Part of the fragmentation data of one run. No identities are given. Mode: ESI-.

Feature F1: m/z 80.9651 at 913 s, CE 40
Major: 78.959, 80.965

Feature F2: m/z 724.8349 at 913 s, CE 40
Major: 106.929, 140.138, 156.946, 174.956, 258.882, 276.893, 290.938, 336.870, 354.881, 372.893, 701.508

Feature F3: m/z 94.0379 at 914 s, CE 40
Major: 94.038
Minor: 60.987, 66.035, 76.970

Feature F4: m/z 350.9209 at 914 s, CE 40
Major: 78.959, 156.946, 174.957
Minor: 253.000, 304.245

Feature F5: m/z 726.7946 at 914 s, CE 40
Major: 278.867, 356.857, 374.868, 550.833
Minor: 65.012, 78.959, 156.947, 166.992, 211.877, 276.890, 304.241, 304.274, 338.859, 525.218

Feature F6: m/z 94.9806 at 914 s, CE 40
Major: 77.970
Minor: 56.225, 73.230, 80.658, 90.124

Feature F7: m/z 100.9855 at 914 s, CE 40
Major: 73.029, 75.032, 92.908

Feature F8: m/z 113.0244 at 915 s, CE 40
Major: 68.996, 77.234, 89.667, 97.633, 107.378

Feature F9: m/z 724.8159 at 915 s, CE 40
Major: 78.959, 156.946, 174.957, 258.882, 336.869, 350.921, 354.880, 372.892
Minor: 57.029, 66.944, 98.004, 151.148, 215.128, 304.915, 392.081

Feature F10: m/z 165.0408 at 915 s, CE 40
Major: 74.990, 121.029, 149.009, 165.041
Minor: 81.879

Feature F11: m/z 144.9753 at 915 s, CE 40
Major: 54.564, 64.835, 81.063

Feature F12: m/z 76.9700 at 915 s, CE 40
Major: 76.970
Minor: 54.402, 54.820, 56.813, 59.967, 59.985

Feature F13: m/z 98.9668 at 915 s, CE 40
Major: 69.092, 71.511, 78.215

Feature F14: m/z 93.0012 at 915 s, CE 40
Major: 65.040, 73.012, 74.991, 76.988, 93.001

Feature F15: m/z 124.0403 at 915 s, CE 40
Major: 65.413, 78.959, 80.466, 102.241, 113.651, 124.041

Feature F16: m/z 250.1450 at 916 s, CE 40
Major: 78.959, 216.852, 231.874, 250.145
Minor: 178.051, 183.046, 217.849, 232.872, 234.116, 244.858

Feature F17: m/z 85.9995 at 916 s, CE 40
Major: 77.231, 79.390, 86.000

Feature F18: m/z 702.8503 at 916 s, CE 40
Major: 130.981, 154.818, 156.947, 174.956, 296.966, 350.921, 700.690

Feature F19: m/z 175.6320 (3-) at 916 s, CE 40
Major: 78.959, 157.950
Minor: 79.963, 156.946, 160.699, 226.823

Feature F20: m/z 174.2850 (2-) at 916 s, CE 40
Major: 78.959, 156.946

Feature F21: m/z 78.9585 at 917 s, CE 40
Major: 78.959
Minor: 78.919

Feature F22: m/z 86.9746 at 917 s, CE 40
Major: 78.959
Minor: 76.980

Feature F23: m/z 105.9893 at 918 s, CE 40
Major: 50.002, 59.996, 77.957, 78.959

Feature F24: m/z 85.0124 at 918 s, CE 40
Major: 61.063, 62.845, 81.706

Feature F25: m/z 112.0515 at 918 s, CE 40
Major: 54.470, 61.255, 76.345, 112.051

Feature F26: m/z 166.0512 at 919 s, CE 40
Major: 79.957, 166.054
Minor: 68.996, 73.025, 80.965, 136.052, 150.010, 151.834

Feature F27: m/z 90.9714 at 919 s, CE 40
Major: 74.991
Minor: 59.967, 75.962, 90.971

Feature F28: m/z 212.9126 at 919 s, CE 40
Major: 78.959, 212.913
Minor: 182.854

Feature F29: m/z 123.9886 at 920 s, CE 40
Major: 50.214, 95.897, 105.431

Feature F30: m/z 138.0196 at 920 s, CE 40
Major: 52.721, 52.858, 55.902, 65.490, 109.512

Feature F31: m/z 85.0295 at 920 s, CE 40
Major: 52.336, 85.029

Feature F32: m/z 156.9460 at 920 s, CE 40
Major: 78.959, 156.946
Minor: 138.935

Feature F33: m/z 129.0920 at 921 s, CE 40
Major: 56.442, 75.157, 129.092

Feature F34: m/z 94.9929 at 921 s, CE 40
Major: 76.970, 78.959
Minor: 94.992

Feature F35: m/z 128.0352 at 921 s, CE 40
Major: 79.859, 126.495, 128.035

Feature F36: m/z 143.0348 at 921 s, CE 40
Major: 73.374, 76.958, 100.651, 122.528

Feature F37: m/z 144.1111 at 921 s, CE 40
Major: 50.008, 57.623, 63.535, 63.749, 75.789, 87.665, 99.926, 111.551, 116.850

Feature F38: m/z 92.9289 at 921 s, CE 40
Major: 65.040, 73.011, 74.991, 76.988, 92.929

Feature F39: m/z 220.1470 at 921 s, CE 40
Major: 205.124, 220.148
Minor: 55.044, 148.053

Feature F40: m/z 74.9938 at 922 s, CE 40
Major: 59.967, 74.990, 74.994
Minor: 52.931, 57.150, 57.483

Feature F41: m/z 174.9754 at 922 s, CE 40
Major: 78.959, 156.946

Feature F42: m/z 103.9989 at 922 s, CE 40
Major: 66.409, 75.897, 76.691, 81.269, 89.421

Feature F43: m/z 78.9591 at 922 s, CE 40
Major: 78.959
Minor: 78.919

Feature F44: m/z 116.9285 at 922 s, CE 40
Major: 100.926
Minor: 63.421, 71.963, 83.537

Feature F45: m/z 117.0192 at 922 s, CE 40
Major: 99.926
Minor: 81.025

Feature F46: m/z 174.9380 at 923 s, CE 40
Major: 78.959, 156.946

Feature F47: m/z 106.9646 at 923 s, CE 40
Major: 54.002, 78.959

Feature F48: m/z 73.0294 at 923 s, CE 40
Major: 73.029

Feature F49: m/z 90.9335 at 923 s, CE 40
Major: 74.991, 90.934
Minor: 59.967, 75.962

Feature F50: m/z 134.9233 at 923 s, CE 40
Major: 123.146

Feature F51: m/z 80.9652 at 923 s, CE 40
Major: 78.959, 80.965

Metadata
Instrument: Thermo Q Exactive HF-X Orbitrap
Method: negative ion data-dependent MS/MS
Run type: pooled QC
Sample: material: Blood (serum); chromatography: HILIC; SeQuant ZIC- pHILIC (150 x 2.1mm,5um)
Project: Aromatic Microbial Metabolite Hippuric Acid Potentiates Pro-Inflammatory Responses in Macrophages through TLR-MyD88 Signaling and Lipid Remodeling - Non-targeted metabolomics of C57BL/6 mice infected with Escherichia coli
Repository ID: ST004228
